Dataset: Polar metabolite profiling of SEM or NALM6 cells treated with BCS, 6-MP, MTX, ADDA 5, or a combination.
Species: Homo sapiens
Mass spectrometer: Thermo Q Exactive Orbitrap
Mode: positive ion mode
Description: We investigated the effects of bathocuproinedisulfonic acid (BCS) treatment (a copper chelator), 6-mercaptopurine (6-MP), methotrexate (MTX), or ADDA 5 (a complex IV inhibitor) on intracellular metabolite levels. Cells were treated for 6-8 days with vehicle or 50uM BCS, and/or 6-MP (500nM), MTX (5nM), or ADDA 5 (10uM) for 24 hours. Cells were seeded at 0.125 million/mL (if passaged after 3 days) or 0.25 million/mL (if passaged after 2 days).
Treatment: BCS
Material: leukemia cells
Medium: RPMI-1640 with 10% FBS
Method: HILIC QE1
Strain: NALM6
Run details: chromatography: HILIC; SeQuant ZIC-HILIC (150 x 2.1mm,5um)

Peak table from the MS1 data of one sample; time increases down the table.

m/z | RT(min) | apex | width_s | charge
124.063 | 4.31 | 2.7e5 | 8 | -
122.060 | 4.31 | 2.7e5 | 18 | -
413.982 | 4.31 | 2.5e5 | 25 | -
202.094 | 4.31 | 1.6e5 | 13 | -
157.133 | 4.31 | 6.6e4 | 16 | -
150.055 | 4.33 | 5.4e5 | 16 | -
382.016 | 4.33 | 1.6e5 | 24 | -
610.983 | 4.33 | 1.4e5 | 38 | -
429.016 | 4.33 | 1.1e5 | 27 | -
184.006 | 4.36 | 7.7e5 | 19 | -
182.044 | 4.36 | 1.4e5 | 19 | -
348.994 | 4.36 | 1.1e5 | 16 | -
335.105 | 4.36 | 9.4e4 | 10 | -
215.074 | 4.36 | 6.4e4 | 10 | -
124.123 | 4.39 | 4.7e5 | 13 | -
124.051 | 4.39 | 3.9e5 | 8 | -
136.050 | 4.39 | 1.6e5 | 29 | -
148.087 | 4.39 | 1.3e5 | 22 | -
82.048 | 4.39 | 1.2e5 | 16 | -
365.026 | 4.39 | 1.1e5 | 29 | -
156.085 | 4.39 | 1.1e5 | 16 | -
760.960 | 4.39 | 9.1e4 | 11 | -
166.061 | 4.39 | 7.6e4 | 13 | -
132.065 | 4.39 | 7.5e4 | 14 | -
168.076 | 4.39 | 7.5e4 | 13 | -
219.135 | 4.39 | 7.3e4 | 11 | -
152.058 | 4.39 | 7.2e4 | 21 | -
135.101 | 4.39 | 7.1e4 | 19 | -
204.123 | 4.41 | 6.3e5 | 22 | -
124.063 | 4.41 | 2.0e5 | 13 | -
282.132 | 4.41 | 9.5e4 | 16 | -
174.089 | 4.41 | 8.1e4 | 13 | -
203.074 | 4.41 | 8.0e4 | 18 | -
766.573 | 4.41 | 6.5e4 | 18 | -
73.076 | 4.46 | 3.9e5 | 10 | -
351.981 | 4.46 | 3.5e5 | 13 | -
350.986 | 4.46 | 3.1e5 | 10 | -
395.000 | 4.46 | 1.7e5 | 16 | -
323.015 | 4.46 | 1.0e5 | 30 | -
148.050 | 4.46 | 9.1e4 | 8 | -
380.000 | 4.46 | 7.8e4 | 13 | -
202.071 | 4.49 | 8.8e5 | 27 | -
356.167 | 4.49 | 7.3e4 | 14 | -
275.123 | 4.52 | 8.2e5 | 25 | -
112.058 | 4.52 | 1.7e5 | 19 | -
286.139 | 4.52 | 1.4e5 | 19 | -
100.039 | 4.52 | 8.8e4 | 13 | -
266.088 | 4.54 | 2.5e5 | 19 | -
379.975 | 4.54 | 2.0e5 | 35 | -
240.069 | 4.54 | 8.3e4 | 11 | -
380.964 | 4.54 | 7.8e4 | 24 | -
212.164 | 4.54 | 7.5e4 | 11 | -
153.042 | 4.57 | 1.7e5 | 51 | -
284.098 | 4.57 | 9.4e4 | 14 | -
150.026 | 4.57 | 7.9e4 | 13 | -
393.290 | 4.57 | 7.5e4 | 32 | -
199.144 | 4.57 | 6.9e4 | 14 | -
107.060 | 4.60 | 5.3e5 | 11 | -
430.000 | 4.60 | 1.8e5 | 29 | -
105.045 | 4.60 | 1.4e5 | 32 | -
156.029 | 4.60 | 6.8e4 | 11 | -
336.023 | 4.62 | 8.3e5 | 41 | -
364.989 | 4.62 | 8.2e5 | 14 | -
351.010 | 4.62 | 5.6e5 | 14 | -
144.982 | 4.62 | 3.9e5 | 80 | -
367.005 | 4.62 | 3.8e5 | 43 | -
383.000 | 4.62 | 2.7e5 | 16 | -
352.018 | 4.62 | 1.8e5 | 16 | -
830.900 | 4.62 | 9.1e4 | 10 | -
420.318 | 4.62 | 6.0e4 | 21 | -
338.034 | 4.65 | 2.2e5 | 32 | -
187.180 | 4.65 | 2.0e5 | 16 | -
146.980 | 4.65 | 1.9e5 | 76 | -
147.055 | 4.68 | 2.9e5 | 14 | -
791.966 | 4.68 | 2.9e5 | 11 | -
119.060 | 4.68 | 2.9e5 | 11 | -
80.049 | 4.68 | 2.8e5 | 10 | -
171.026 | 4.68 | 2.2e5 | 11 | -
565.998 | 4.68 | 1.9e5 | 43 | -
169.010 | 4.68 | 1.8e5 | 11 | -
103.040 | 4.68 | 1.3e5 | 25 | -
245.076 | 4.70 | 8.1e5 | 11 | -
171.076 | 4.70 | 8.1e5 | 11 | -
366.075 | 4.70 | 6.7e5 | 6 | -
285.071 | 4.70 | 5.3e5 | 13 | -
431.093 | 4.70 | 4.9e5 | 10 | -
246.060 | 4.70 | 4.2e5 | 11 | -
398.977 | 4.70 | 3.4e5 | 6 | -
345.086 | 4.70 | 3.4e5 | 6 | -
127.050 | 4.70 | 2.9e5 | 22 | -
197.103 | 4.70 | 2.9e5 | 13 | -
167.045 | 4.70 | 2.9e5 | 16 | -
348.064 | 4.70 | 2.8e5 | 11 | -
561.073 | 4.70 | 2.7e5 | 8 | -
522.080 | 4.70 | 2.6e5 | 6 | -
384.085 | 4.70 | 2.2e5 | 10 | -
323.087 | 4.70 | 2.0e5 | 10 | -
385.087 | 4.70 | 1.7e5 | 26 | -
150.066 | 4.70 | 1.3e5 | 10 | -
173.128 | 4.70 | 9.5e4 | 21 | -
170.044 | 4.70 | 9.2e4 | 19 | -
498.135 | 4.70 | 9.2e4 | 10 | -
340.113 | 4.70 | 9.0e4 | 14 | -
140.070 | 4.70 | 8.6e4 | 29 | -
329.097 | 4.70 | 7.6e4 | 22 | -
196.119 | 4.73 | 7.1e5 | 11 | -
87.100 | 4.73 | 3.9e5 | 27 | -
202.108 | 4.73 | 3.0e5 | 32 | -
350.986 | 4.73 | 2.2e5 | 11 | -
341.098 | 4.73 | 1.8e5 | 16 | -
395.000 | 4.73 | 1.6e5 | 11 | -
152.016 | 4.73 | 1.5e5 | 104 | -
132.107 | 4.73 | 1.5e5 | 13 | -
454.054 | 4.73 | 1.4e5 | 8 | -
316.066 | 4.73 | 1.2e5 | 13 | -
196.071 | 4.73 | 1.1e5 | 14 | -
197.055 | 4.73 | 1.1e5 | 14 | -
239.012 | 4.73 | 7.5e4 | 45 | -
178.108 | 4.76 | 7.7e5 | 10 | -
413.021 | 4.76 | 7.4e5 | 16 | -
184.006 | 4.76 | 7.0e5 | 14 | -
365.997 | 4.76 | 7.0e5 | 14 | -
137.082 | 4.76 | 5.9e5 | 22 | -
167.092 | 4.76 | 5.1e5 | 91 | -
136.039 | 4.76 | 5.0e5 | 43 | -
301.048 | 4.76 | 4.9e5 | 21 | -
124.096 | 4.76 | 4.8e5 | 26 | -
359.108 | 4.76 | 4.4e5 | 22 | -
166.108 | 4.76 | 4.2e5 | 98 | -
122.071 | 4.76 | 4.1e5 | 29 | -
406.016 | 4.76 | 3.9e5 | 6 | -
202.016 | 4.76 | 3.7e5 | 14 | -
161.082 | 4.76 | 3.6e5 | 11 | -
124.123 | 4.76 | 3.2e5 | 6 | -
304.051 | 4.76 | 3.2e5 | 14 | -
188.055 | 4.76 | 3.1e5 | 21 | -
319.020 | 4.76 | 3.0e5 | 18 | -
351.981 | 4.76 | 2.9e5 | 5 | -
152.034 | 4.76 | 2.7e5 | 56 | -
120.055 | 4.76 | 2.7e5 | 8 | -
225.069 | 4.76 | 2.7e5 | 14 | -
122.006 | 4.76 | 2.6e5 | 11 | -
335.015 | 4.76 | 2.4e5 | 18 | -
154.061 | 4.76 | 2.4e5 | 11 | -
227.048 | 4.76 | 2.3e5 | 13 | -
121.063 | 4.76 | 2.3e5 | 8 | -
211.053 | 4.76 | 2.2e5 | 8 | -
181.060 | 4.76 | 2.2e5 | 14 | -
110.071 | 4.76 | 2.2e5 | 11 | -
438.043 | 4.76 | 2.1e5 | 10 | -
199.983 | 4.76 | 2.0e5 | 17 | -
195.135 | 4.76 | 1.9e5 | 13 | -
140.016 | 4.76 | 1.8e5 | 14 | -
151.050 | 4.76 | 1.7e5 | 14 | -
410.010 | 4.76 | 1.6e5 | 11 | -
183.022 | 4.76 | 1.4e5 | 11 | -
96.068 | 4.76 | 1.4e5 | 21 | -
98.068 | 4.76 | 1.4e5 | 14 | -
165.113 | 4.76 | 1.3e5 | 89 | -
121.076 | 4.76 | 1.3e5 | 18 | -
238.082 | 4.76 | 1.3e5 | 25 | -
532.011 | 4.76 | 1.3e5 | 30 | -
453.016 | 4.76 | 1.3e5 | 38 | -
325.102 | 4.76 | 1.2e5 | 27 | -
394.016 | 4.76 | 1.2e5 | 11 | -
96.055 | 4.76 | 1.2e5 | 18 | -
409.015 | 4.76 | 1.1e5 | 11 | -
246.097 | 4.76 | 1.1e5 | 13 | -
269.076 | 4.76 | 9.0e4 | 22 | -
569.009 | 4.76 | 8.8e4 | 10 | -
357.092 | 4.76 | 8.6e4 | 10 | -
150.102 | 4.76 | 8.5e4 | 14 | -
91.107 | 4.76 | 7.3e4 | 21 | -
144.080 | 4.78 | 1.8e5 | 35 | -
206.066 | 4.78 | 1.6e5 | 49 | -
272.087 | 4.78 | 1.4e5 | 32 | -
228.134 | 4.78 | 9.4e4 | 21 | -
217.118 | 4.78 | 9.1e4 | 8 | -
138.115 | 4.81 | 4.5e5 | 43 | -
217.097 | 4.81 | 2.3e5 | 27 | -
233.113 | 4.81 | 1.4e5 | 27 | -
259.092 | 4.81 | 1.3e5 | 16 | -
237.163 | 4.81 | 1.0e5 | 30 | -
130.086 | 4.81 | 1.0e5 | 13 | -
112.050 | 4.84 | 8.5e5 | 61 | -
245.065 | 4.84 | 5.3e5 | 21 | -
460.041 | 4.84 | 4.1e5 | 13 | -
445.108 | 4.84 | 2.9e5 | 22 | -
207.076 | 4.84 | 2.6e5 | 19 | -
244.093 | 4.84 | 2.3e5 | 19 | -
385.069 | 4.84 | 1.9e5 | 74 | -
782.567 | 4.84 | 1.6e5 | 27 | -
164.091 | 4.84 | 1.5e5 | 11 | -
276.127 | 4.84 | 1.0e5 | 51 | -
284.098 | 4.84 | 9.2e4 | 16 | -
420.956 | 4.84 | 9.1e4 | 41 | -
720.587 | 4.84 | 8.5e4 | 18 | -
91.723 | 4.84 | 7.6e4 | 19 | -
124.051 | 4.86 | 3.5e5 | 18 | -
235.092 | 4.86 | 2.0e5 | 19 | -
